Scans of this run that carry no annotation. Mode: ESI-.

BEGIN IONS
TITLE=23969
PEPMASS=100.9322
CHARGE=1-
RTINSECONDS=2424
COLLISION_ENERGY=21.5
69.8892 3
69.8933 1
100.9322 100
END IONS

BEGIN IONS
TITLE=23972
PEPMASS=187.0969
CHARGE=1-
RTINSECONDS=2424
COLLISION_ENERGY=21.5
62.0659 2
99.9244 4
115.9195 4
125.0960 50
142.8976 8
143.8979 11
158.8917 13
159.8929 14
187.0971 100
END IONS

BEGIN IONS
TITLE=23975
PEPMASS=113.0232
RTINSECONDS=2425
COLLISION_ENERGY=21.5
68.9943 100
END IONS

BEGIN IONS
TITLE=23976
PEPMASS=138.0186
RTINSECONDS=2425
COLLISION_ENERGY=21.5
70.0948 8
70.0989 34
108.0202 6
121.9186 4
138.0185 100
END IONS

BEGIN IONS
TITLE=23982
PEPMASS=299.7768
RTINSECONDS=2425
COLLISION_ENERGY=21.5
71.0607 13
71.0655 8
71.0686 8
114.0548 5
158.1823 4
185.1841 4
199.8505 9
299.7766 100
END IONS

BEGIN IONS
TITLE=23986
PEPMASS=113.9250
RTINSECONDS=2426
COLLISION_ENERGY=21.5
68.9943 9
69.9977 9
97.9299 12
101.9288 1
109.8426 1
113.9249 100
END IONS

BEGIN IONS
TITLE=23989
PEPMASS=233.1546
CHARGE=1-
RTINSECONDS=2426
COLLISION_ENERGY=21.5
61.9091 1
69.9720 3
69.9762 8
77.9270 1
83.0489 2
188.9418 2
200.9410 1
233.1544 100
END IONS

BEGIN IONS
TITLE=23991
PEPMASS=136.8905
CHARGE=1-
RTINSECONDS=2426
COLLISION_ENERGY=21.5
93.0332 12
136.8905 100
END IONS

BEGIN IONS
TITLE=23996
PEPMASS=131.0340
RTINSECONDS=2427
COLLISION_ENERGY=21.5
56.0499 3
69.0331 3
85.0644 6
87.0437 16
98.9374 4
99.9244 32
113.9250 100
131.0337 10
END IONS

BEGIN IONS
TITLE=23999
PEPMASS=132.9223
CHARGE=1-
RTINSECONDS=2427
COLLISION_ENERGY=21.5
100.9322 10
115.9194 100
116.9197 5
132.9223 20
END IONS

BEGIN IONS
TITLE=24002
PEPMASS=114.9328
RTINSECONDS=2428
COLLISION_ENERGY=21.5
68.9942 3
97.9300 12
99.9244 89
114.9328 100
END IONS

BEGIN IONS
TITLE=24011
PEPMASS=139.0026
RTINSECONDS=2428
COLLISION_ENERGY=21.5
71.0068 100
71.0110 44
99.9242 29
111.0073 43
112.1166 28
139.0024 100
END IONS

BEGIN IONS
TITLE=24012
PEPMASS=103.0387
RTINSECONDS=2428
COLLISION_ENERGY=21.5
57.0330 63
58.0490 9
71.0591 21
71.0642 29
71.0673 19
71.9507 9
77.0193 10
99.9243 41
100.9245 100
103.0385 36
END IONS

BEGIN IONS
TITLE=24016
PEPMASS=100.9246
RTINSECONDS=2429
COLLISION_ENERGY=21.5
99.9244 27
100.9031 1
100.9247 23
100.9322 100
100.9649 1
END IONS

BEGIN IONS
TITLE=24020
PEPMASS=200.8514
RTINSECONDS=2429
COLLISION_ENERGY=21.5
99.9243 100
112.9385 9
156.8937 11
END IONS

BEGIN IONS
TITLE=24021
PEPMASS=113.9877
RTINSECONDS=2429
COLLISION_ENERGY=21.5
68.9943 61
69.9976 56
77.0197 5
97.9299 100
113.9877 19
END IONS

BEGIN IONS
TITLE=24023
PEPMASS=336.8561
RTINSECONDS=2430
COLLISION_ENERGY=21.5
101.9327 10
115.9192 10
116.9199 14
144.9217 18
151.0450 9
206.7875 9
233.0428 9
238.9496 9
246.8239 100
END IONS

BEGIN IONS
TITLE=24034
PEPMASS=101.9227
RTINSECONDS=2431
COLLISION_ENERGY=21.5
99.9244 100
101.9227 53
END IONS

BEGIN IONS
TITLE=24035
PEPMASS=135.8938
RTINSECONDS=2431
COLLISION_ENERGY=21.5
86.8661 4
99.9244 9
130.1684 4
135.8935 100
END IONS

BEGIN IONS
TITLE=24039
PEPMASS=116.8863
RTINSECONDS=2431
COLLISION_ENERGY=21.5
99.9244 100
100.9245 14
116.8866 7
END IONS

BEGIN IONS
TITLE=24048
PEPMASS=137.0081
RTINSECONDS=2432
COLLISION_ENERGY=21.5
71.9897 14
93.0332 100
93.0446 16
END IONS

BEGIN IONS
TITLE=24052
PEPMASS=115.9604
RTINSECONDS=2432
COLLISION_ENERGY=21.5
99.9244 100
END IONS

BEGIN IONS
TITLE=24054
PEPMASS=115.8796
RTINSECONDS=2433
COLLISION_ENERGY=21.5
99.9244 100
115.8789 6
END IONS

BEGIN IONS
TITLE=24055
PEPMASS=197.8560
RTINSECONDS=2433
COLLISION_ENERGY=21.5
55.5641 2
55.7044 3
58.2933 2
69.4540 29
69.4583 12
73.4685 2
74.8001 3
97.2652 4
116.4798 2
153.0902 3
197.8559 100
END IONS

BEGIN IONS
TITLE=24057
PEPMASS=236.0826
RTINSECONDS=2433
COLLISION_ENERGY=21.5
87.9236 12
88.0766 10
91.9294 23
103.9188 39
122.9910 12
146.9373 15
174.0090 26
176.0243 68
177.1163 10
178.0403 100
223.0234 11
236.0834 29
END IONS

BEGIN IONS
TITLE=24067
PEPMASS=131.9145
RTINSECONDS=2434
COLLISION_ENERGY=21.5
99.9244 7
100.9322 6
115.9194 100
END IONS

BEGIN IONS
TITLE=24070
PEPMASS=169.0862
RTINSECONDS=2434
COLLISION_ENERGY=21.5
69.0329 6
71.0486 7
84.0376 4
125.0595 6
125.0959 100
169.0858 37
END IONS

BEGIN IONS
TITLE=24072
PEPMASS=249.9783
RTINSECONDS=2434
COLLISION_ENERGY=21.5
53.0483 34
71.0609 100
71.0656 84
71.0688 71
85.0114 38
93.0527 37
103.9186 49
END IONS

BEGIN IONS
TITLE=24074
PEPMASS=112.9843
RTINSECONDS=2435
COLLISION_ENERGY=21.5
68.9943 100
112.9843 9
END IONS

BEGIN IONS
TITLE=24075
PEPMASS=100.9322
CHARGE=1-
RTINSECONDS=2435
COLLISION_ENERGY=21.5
83.9294 1
100.9322 100
END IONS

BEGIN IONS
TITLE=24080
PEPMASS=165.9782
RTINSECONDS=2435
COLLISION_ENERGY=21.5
60.0306 2
64.8966 2
72.0835 2
116.9271 2
165.9781 100
END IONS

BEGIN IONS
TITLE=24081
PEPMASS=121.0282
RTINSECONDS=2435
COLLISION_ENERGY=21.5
72.0794 5
94.0280 7
121.0282 100
END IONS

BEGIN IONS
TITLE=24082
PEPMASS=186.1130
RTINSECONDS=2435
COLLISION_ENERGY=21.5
98.1241 4
99.9248 6
125.0960 72
142.8968 12
158.8922 20
186.1128 100
END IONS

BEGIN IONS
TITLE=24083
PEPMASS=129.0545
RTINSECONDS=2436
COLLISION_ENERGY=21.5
56.0788 10
70.0466 100
70.0508 30
84.9836 58
85.0279 22
99.9244 80
129.0541 16
END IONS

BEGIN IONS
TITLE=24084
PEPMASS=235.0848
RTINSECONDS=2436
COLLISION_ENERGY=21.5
70.9526 90
90.9323 22
102.9323 26
103.9187 36
128.9841 22
134.8933 30
145.0159 58
146.9589 26
192.2298 19
199.8499 100
225.2412 19
END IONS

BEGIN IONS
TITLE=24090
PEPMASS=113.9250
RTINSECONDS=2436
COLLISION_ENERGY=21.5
68.9942 9
69.9976 9
78.9901 1
97.9298 13
113.9249 100
END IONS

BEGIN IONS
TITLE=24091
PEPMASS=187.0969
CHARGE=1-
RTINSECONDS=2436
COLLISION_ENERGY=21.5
53.0164 2
99.9245 4
115.9196 3
116.9277 3
125.0959 48
126.0994 3
142.0777 2
142.8976 4
143.8981 7
158.8917 10
159.8929 15
175.9417 2
187.0970 100
END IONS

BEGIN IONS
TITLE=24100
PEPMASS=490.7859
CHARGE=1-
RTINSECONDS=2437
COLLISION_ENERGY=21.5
58.9046 31
62.0325 32
71.0616 91
71.0663 75
71.0695 48
193.9259 100
297.6995 37
298.8650 58
442.7824 35
END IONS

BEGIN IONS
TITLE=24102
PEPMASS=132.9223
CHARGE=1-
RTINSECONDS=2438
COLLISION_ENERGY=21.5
100.9322 10
115.9194 100
116.9195 4
132.9223 20
END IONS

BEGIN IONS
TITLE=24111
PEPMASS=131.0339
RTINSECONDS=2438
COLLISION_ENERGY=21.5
69.0327 3
85.0643 9
87.0435 17
98.9376 4
99.9245 35
113.9249 100
131.0336 11
END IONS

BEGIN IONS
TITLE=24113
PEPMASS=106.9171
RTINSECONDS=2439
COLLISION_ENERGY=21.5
71.0622 53
71.0663 34
71.0695 19
89.9243 62
106.9168 100
END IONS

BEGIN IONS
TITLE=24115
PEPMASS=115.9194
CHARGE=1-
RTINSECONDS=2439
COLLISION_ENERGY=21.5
70.4456 2
99.9244 12
115.9194 100
END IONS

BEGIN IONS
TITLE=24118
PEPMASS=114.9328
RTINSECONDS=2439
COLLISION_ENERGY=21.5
68.9943 4
97.9299 10
99.9244 91
114.9328 100
END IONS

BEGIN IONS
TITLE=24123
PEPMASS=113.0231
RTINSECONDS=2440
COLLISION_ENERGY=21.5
68.9943 100
END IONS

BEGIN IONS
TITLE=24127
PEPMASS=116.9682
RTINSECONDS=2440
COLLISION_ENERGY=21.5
73.0279 5
99.9244 100
100.9245 16
END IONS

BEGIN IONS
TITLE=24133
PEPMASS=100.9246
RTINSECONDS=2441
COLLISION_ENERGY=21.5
99.9244 31
100.9008 1
100.9247 25
100.9322 100
100.9665 1
END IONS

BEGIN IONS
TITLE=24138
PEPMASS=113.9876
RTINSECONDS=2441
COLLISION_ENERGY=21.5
68.9943 87
69.9976 60
97.9300 100
113.9877 14
END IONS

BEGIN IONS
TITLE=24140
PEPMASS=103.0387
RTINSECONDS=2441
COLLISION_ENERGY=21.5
57.0330 55
60.9205 12
61.9082 10
64.0144 11
99.9243 35
100.9245 100
103.0387 46
END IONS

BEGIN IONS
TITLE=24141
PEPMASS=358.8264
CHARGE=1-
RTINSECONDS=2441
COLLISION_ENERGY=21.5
57.9317 6
71.0623 22
71.0666 13
71.0698 11
146.8604 8
168.0395 6
199.8502 100
233.0538 6
255.8480 7
300.7853 7
310.7917 7
END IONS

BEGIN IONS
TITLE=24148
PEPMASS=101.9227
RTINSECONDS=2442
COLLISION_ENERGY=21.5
99.9244 100
101.9227 53
END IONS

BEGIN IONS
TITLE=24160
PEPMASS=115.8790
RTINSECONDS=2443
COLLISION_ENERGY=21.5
99.9244 100
115.8806 5
END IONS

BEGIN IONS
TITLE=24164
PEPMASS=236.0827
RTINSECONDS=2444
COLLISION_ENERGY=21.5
91.9302 14
103.9189 55
142.9802 12
145.9289 12
173.2134 11
174.0092 18
176.0246 73
178.0397 100
199.8510 13
200.8515 15
236.0823 32
END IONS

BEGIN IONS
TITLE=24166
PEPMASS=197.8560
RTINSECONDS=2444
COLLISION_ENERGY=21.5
99.9243 3
146.1332 2
153.0909 3
177.2121 2
197.8561 100
END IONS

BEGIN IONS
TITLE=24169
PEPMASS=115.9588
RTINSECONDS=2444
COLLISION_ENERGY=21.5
99.9244 100
115.9568 5
END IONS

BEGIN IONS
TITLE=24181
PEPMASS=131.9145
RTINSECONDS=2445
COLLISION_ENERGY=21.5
99.9243 7
100.9321 6
115.9194 100
END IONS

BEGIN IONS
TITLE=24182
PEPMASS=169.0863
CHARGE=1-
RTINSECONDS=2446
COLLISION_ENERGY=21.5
93.0402 6
125.0596 14
125.0959 100
134.8934 13
169.0863 45
END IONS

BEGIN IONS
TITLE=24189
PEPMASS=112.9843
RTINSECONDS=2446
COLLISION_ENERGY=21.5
68.9943 100
112.9843 10
END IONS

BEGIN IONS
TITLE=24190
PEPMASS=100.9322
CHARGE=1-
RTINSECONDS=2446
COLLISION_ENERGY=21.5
99.9244 27
100.8991 1
100.9247 22
100.9322 100
END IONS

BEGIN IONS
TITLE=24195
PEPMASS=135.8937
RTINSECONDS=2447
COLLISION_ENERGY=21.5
83.9575 3
93.0330 3
99.9241 10
135.8937 100
END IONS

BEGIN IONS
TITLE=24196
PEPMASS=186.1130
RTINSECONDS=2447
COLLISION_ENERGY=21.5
81.9204 5
124.8789 4
125.0959 82
139.8879 5
141.0522 4
142.0940 5
142.8971 12
158.8918 24
186.1125 100
END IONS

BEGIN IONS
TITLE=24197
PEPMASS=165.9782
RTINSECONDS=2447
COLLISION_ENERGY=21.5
84.8721 2
165.9781 100
END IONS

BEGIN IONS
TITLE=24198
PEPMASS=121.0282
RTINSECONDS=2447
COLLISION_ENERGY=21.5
50.0017 5
52.9216 5
121.0283 100
END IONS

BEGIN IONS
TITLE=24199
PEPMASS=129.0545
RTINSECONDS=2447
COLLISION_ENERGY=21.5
59.9233 9
70.0499 100
84.9371 10
84.9836 48
85.0279 23
88.9947 9
95.0371 10
98.0911 10
99.9244 69
100.9242 11
101.0229 9
129.0543 13
END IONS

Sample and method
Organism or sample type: Solanum lycopersicum
MS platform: Thermo Q Exactive Plus Orbitrap
Run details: strain: Moneymaker; extract: isopropanol/chloroform/methanol lipid extraction; material: roots; treatment: control (no waterlogging); method: C30 reversed phase, negative mode; chromatography: Reversed phase; Thermo Accucore C30 (150 x 2.1mm,2.6um)
Study: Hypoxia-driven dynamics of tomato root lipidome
